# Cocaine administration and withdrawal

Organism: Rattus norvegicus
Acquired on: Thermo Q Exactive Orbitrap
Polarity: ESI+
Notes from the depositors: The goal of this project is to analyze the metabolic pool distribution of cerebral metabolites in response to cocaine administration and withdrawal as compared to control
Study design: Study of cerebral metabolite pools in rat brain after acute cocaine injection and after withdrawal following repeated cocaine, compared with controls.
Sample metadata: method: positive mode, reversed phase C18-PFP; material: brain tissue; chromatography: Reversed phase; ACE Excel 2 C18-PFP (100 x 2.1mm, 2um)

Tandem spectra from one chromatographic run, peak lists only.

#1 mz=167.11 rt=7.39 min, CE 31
105.09 9
107.12 17
111.10 8
120.09 56
121.18 78
122.37 7
123.20 21
125.16 18
135.09 14
138.22 16
139.12 43
148.21 19
149.04 100
150.14 11

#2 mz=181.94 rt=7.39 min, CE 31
133.16 53
134.15 100
135.12 44
136.10 6
149.00 5
153.11 3
154.10 4
162.00 3
163.20 17
163.99 44

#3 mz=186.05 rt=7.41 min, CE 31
77.10 8
95.07 11
104.13 13
110.14 34
120.01 12
123.15 14
139.15 15
142.92 24
151.18 8
157.15 12
167.06 63
168.20 29
169.13 67
169.99 100

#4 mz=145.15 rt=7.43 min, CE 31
85.11 48
86.17 3
98.16 5
99.07 26
101.95 10
103.15 5
126.25 6
127.08 100

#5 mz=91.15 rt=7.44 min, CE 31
73.07 100

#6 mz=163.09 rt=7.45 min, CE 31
89.09 27
101.09 6
107.05 100
117.06 14
118.00 9
118.98 14
131.10 5
131.95 37
133.91 22
135.06 7
144.00 9
145.01 24
145.97 26
147.08 4

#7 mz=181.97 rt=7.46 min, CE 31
133.12 43
134.13 100
135.17 44
136.13 6
149.06 6
162.02 3
163.29 18
164.00 28

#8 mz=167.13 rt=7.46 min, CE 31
105.08 10
107.15 13
111.03 8
120.08 47
121.10 74
123.04 19
124.10 7
125.17 22
134.98 17
138.12 17
139.07 49
148.23 16
149.07 100
150.15 20

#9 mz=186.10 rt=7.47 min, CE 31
77.13 7
95.17 9
104.02 9
110.16 26
120.04 12
123.24 15
139.15 12
142.90 19
151.14 10
157.14 13
167.09 48
168.26 29
169.02 58
169.98 100

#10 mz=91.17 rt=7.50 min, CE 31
72.43 8
73.10 100
